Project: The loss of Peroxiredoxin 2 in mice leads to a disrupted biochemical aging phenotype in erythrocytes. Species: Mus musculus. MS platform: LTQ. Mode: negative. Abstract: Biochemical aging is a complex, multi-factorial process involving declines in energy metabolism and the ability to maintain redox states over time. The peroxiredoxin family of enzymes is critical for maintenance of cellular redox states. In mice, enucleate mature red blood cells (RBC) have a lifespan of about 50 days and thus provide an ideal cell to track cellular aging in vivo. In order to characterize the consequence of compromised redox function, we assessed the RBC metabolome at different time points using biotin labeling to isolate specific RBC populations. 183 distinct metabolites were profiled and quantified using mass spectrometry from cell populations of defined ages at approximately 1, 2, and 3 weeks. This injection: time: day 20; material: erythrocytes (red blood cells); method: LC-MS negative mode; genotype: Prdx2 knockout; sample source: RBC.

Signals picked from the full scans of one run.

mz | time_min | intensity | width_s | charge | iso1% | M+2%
564.8 | 3.65 | 1.4e3 | 6 | - | - | -
472.6 | 3.65 | 1.3e3 | 5 | - | - | -
325.2 | 3.66 | 4.7e3 | 2 | - | - | -
287.1 | 3.66 | 2.0e3 | 12 | - | - | -
265.0 | 3.66 | 1.9e3 | 4 | - | - | -
506.6 | 3.66 | 1.4e3 | 9 | - | - | -
504.6 | 3.66 | 1.4e3 | 10 | - | - | -
122.4 | 3.66 | 1.5e4 | 5 | - | - | -
370.6 | 3.68 | 1.9e3 | 7 | - | - | -
474.4 | 3.68 | 1.5e3 | 5 | - | - | -
339.4 | 3.69 | 1.8e3 | 7 | - | - | -
417.1 | 3.69 | 1.8e3 | 5 | - | - | -
434.4 | 3.69 | 1.6e3 | 7 | - | - | -
431.5 | 3.69 | 1.5e3 | 6 | - | - | -
268.2 | 3.69 | 1.5e3 | 9 | - | - | -
463.8 | 3.69 | 1.4e3 | 2 | - | - | -
418.4 | 3.69 | 2.6e3 | 5 | - | - | -
516.9 | 3.69 | 1.6e3 | 4 | - | - | -
288.3 | 3.69 | 1.3e3 | 8 | - | - | -
418.0 | 3.70 | 3.0e3 | 6 | - | - | -
478.5 | 3.70 | 2.0e3 | 3 | - | - | -
398.8 | 3.70 | 1.6e3 | 3 | - | - | -
367.3 | 3.70 | 1.5e3 | 4 | - | - | -
308.7 | 3.70 | 1.5e3 | 5 | - | - | -
427.0 | 3.70 | 1.4e3 | 3 | - | - | -
577.8 | 3.70 | 1.4e3 | 5 | - | - | -
350.7 | 3.71 | 2.5e3 | 10 | - | - | -
366.5 | 3.71 | 2.0e3 | 3 | - | - | -
413.7 | 3.71 | 1.8e3 | 5 | - | - | -
429.6 | 3.71 | 1.6e3 | 3 | - | - | -
511.0 | 3.71 | 1.4e3 | 3 | - | - | -
310.4 | 3.71 | 1.3e3 | 3 | - | - | -
364.2 | 3.72 | 4.5e3 | 27 | - | - | -
261.1 | 3.72 | 2.4e3 | 2 | - | - | -
666.6 | 3.72 | 1.5e3 | 2 | - | - | -
448.6 | 3.72 | 1.4e3 | 5 | - | - | -
416.9 | 3.72 | 2.2e3 | 23 | - | - | -
234.2 | 3.72 | 1.6e3 | 8 | - | - | -
405.8 | 3.72 | 1.3e3 | 2 | - | - | -
350.0 | 3.73 | 1.7e3 | 6 | - | - | -
